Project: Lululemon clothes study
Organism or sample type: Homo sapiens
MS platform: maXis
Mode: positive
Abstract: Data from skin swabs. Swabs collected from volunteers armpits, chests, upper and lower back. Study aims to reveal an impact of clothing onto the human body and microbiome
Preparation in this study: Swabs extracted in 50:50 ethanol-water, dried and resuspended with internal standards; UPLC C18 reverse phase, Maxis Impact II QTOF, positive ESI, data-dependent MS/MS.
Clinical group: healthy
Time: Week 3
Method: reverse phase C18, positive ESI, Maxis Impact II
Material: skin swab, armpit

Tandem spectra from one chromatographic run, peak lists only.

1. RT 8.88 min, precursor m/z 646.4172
115.111 (819), 117.091 (999), 118.095 (326), 173.154 (999), 174.156 (312), 175.136 (839), 176.136 (458), 191.000 (389), 233.174 (430), 247.049 (243), 249.199 (243), 251.177 (305), 291.186 (270), 292.251 (264), 309.237 (236), 310.226 (243), 405.178 (305), 465.341 (305)

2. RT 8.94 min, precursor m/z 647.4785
101.096 (205), 115.076 (220), 115.112 (999), 116.115 (93), 117.091 (794), 118.094 (90), 157.120 (90), 173.154 (856), 174.153 (131), 175.132 (789), 176.136 (85), 231.192 (221), 232.200 (95), 233.175 (425), 234.178 (75), 251.187 (72), 291.216 (274), 349.262 (91)

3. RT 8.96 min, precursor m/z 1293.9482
115.111 (390), 117.090 (65), 157.126 (102), 173.154 (999), 174.157 (123), 175.132 (158), 191.161 (141), 231.195 (380), 233.172 (127), 249.206 (165), 289.238 (124), 291.217 (105), 307.250 (124), 347.274 (116), 481.368 (89), 539.421 (93), 597.458 (61), 698.527 (58)

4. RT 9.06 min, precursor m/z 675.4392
99.083 (283), 101.097 (292), 115.113 (955), 117.091 (999), 118.095 (300), 173.152 (752), 175.132 (354), 204.097 (283), 231.053 (265), 231.189 (389), 233.176 (274), 234.179 (610), 251.057 (398), 291.212 (645), 307.080 (256), 349.130 (469), 407.306 (354), 483.340 (283)

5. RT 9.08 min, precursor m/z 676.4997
99.081 (98), 101.096 (161), 115.077 (191), 115.112 (999), 117.091 (971), 157.124 (67), 159.138 (82), 173.153 (895), 174.159 (101), 175.132 (546), 176.134 (87), 191.165 (61), 231.194 (179), 233.174 (401), 291.216 (277), 349.254 (231), 407.304 (163), 523.382 (78)

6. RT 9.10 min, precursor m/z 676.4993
99.081 (71), 101.096 (171), 115.074 (332), 115.112 (632), 116.115 (82), 117.090 (761), 173.153 (999), 175.133 (821), 175.167 (67), 176.138 (82), 231.194 (180), 233.172 (408), 234.179 (155), 291.217 (194), 292.215 (82), 407.297 (67), 465.345 (67), 581.422 (68)

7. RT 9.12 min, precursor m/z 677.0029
99.081 (90), 101.096 (155), 115.073 (188), 115.111 (792), 116.115 (103), 117.090 (999), 118.095 (119), 157.123 (105), 159.135 (101), 173.154 (968), 174.156 (175), 175.132 (799), 231.193 (164), 233.173 (812), 289.239 (103), 291.217 (332), 349.251 (94), 407.299 (182)

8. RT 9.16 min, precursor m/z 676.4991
99.080 (79), 101.097 (338), 115.074 (118), 115.112 (621), 117.091 (992), 118.096 (96), 159.139 (83), 173.154 (999), 175.132 (580), 176.134 (123), 231.195 (135), 233.174 (527), 234.178 (86), 249.203 (90), 291.216 (94), 292.217 (89), 349.256 (122), 407.298 (99)

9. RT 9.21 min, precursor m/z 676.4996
97.065 (88), 101.096 (131), 115.074 (140), 115.112 (467), 116.116 (71), 117.091 (999), 118.093 (63), 173.154 (766), 174.140 (92), 174.161 (96), 175.132 (528), 231.192 (144), 233.174 (393), 289.243 (112), 291.216 (94), 349.264 (64), 465.339 (127), 639.460 (70)

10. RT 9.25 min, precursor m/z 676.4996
99.081 (103), 101.096 (245), 115.075 (179), 115.112 (969), 117.091 (999), 157.120 (75), 159.137 (114), 173.153 (987), 174.157 (132), 175.132 (818), 231.196 (238), 233.174 (541), 234.177 (97), 291.214 (301), 349.258 (105), 350.260 (74), 367.268 (70), 407.300 (93)

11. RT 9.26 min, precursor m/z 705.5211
99.080 (154), 101.096 (173), 115.076 (141), 115.113 (999), 117.092 (965), 118.097 (124), 157.119 (87), 173.153 (973), 174.153 (135), 175.132 (632), 176.135 (158), 231.195 (316), 233.173 (549), 249.205 (88), 291.218 (248), 349.260 (241), 405.178 (109), 465.341 (164)

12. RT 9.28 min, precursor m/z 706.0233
97.066 (125), 99.082 (113), 115.112 (595), 116.115 (128), 117.074 (247), 117.090 (999), 118.094 (196), 159.140 (125), 173.154 (467), 174.151 (152), 175.132 (833), 176.133 (146), 231.197 (181), 233.175 (327), 291.217 (256), 351.243 (113), 407.302 (146), 523.373 (113)

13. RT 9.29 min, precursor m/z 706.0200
115.068 (220), 115.111 (473), 117.092 (564), 118.095 (425), 135.097 (158), 173.153 (999), 174.156 (129), 175.130 (636), 189.146 (143), 191.154 (153), 231.189 (158), 232.196 (153), 233.173 (507), 262.187 (163), 291.211 (153), 350.267 (129), 409.314 (129), 523.399 (186)

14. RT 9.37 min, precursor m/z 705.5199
99.082 (81), 101.094 (115), 115.074 (200), 115.112 (807), 116.113 (195), 117.090 (656), 118.097 (71), 173.152 (999), 174.158 (136), 175.131 (754), 176.132 (80), 231.195 (213), 233.174 (550), 234.180 (77), 291.214 (316), 349.255 (228), 367.266 (77), 407.298 (81)

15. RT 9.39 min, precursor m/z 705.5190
99.080 (88), 101.098 (219), 115.076 (199), 115.112 (706), 117.091 (978), 173.154 (999), 174.157 (157), 175.132 (796), 176.136 (234), 231.193 (237), 233.172 (413), 234.180 (106), 289.235 (120), 291.215 (328), 349.257 (340), 407.295 (146), 465.343 (85), 523.375 (106)

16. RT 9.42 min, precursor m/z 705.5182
101.097 (180), 115.074 (259), 115.112 (714), 117.091 (551), 118.093 (180), 159.138 (96), 173.152 (999), 174.155 (279), 175.133 (750), 176.137 (134), 231.197 (249), 233.174 (445), 289.237 (84), 291.215 (354), 349.257 (186), 408.300 (81), 581.420 (114), 639.485 (87)

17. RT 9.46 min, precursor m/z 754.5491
115.112 (559), 117.092 (345), 173.150 (999), 175.129 (357), 175.164 (369), 231.199 (476), 232.197 (619), 233.174 (381), 249.201 (321), 289.231 (381), 291.216 (309), 369.240 (321), 370.271 (369), 407.305 (416), 661.466 (286), 672.029 (357), 752.594 (286), 754.555 (916)

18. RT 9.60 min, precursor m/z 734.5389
99.079 (82), 115.075 (185), 115.112 (517), 116.116 (117), 117.091 (560), 159.135 (103), 173.153 (999), 174.156 (233), 175.133 (374), 177.149 (71), 231.159 (94), 231.195 (227), 232.197 (87), 233.173 (407), 234.176 (84), 289.236 (113), 291.219 (141), 349.255 (130)

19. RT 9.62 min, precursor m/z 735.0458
99.080 (114), 101.096 (165), 115.074 (184), 115.112 (739), 117.092 (926), 173.132 (111), 173.153 (999), 174.155 (152), 175.133 (441), 231.196 (168), 233.175 (406), 234.177 (136), 270.713 (117), 291.213 (314), 292.214 (168), 349.259 (133), 350.262 (162), 407.306 (209)

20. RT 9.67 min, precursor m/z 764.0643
101.099 (97), 115.077 (228), 115.112 (672), 117.092 (527), 118.095 (127), 159.138 (168), 173.153 (999), 174.156 (149), 175.131 (364), 175.160 (97), 191.164 (121), 231.194 (317), 233.173 (411), 291.214 (379), 349.257 (245), 367.274 (90), 465.345 (103), 523.396 (127)

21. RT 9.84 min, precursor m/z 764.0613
101.096 (276), 115.074 (131), 115.111 (620), 116.111 (122), 117.091 (970), 159.136 (147), 173.152 (999), 174.157 (186), 175.131 (691), 176.134 (184), 231.194 (349), 233.173 (609), 234.177 (127), 289.201 (109), 289.238 (131), 291.215 (304), 349.258 (150), 407.300 (195)

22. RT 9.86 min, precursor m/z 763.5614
101.095 (176), 115.076 (212), 115.111 (613), 116.114 (136), 117.091 (865), 118.095 (160), 173.153 (999), 174.157 (193), 175.133 (760), 191.164 (189), 231.197 (533), 233.174 (787), 251.183 (134), 289.233 (168), 291.214 (304), 331.250 (107), 349.260 (168), 350.249 (126)

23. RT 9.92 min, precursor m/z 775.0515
101.098 (354), 115.112 (999), 117.093 (522), 118.093 (174), 135.087 (191), 173.151 (937), 174.156 (264), 175.133 (517), 217.181 (174), 231.195 (455), 233.173 (415), 234.175 (180), 243.177 (185), 269.718 (213), 347.271 (196), 365.283 (208), 430.293 (180), 501.333 (185)

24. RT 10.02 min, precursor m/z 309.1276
166.857 (74), 217.200 (47), 236.136 (60), 258.863 (44), 264.822 (52), 266.279 (38), 272.877 (66), 291.828 (55), 292.836 (55), 307.202 (30), 307.261 (68), 309.132 (999)
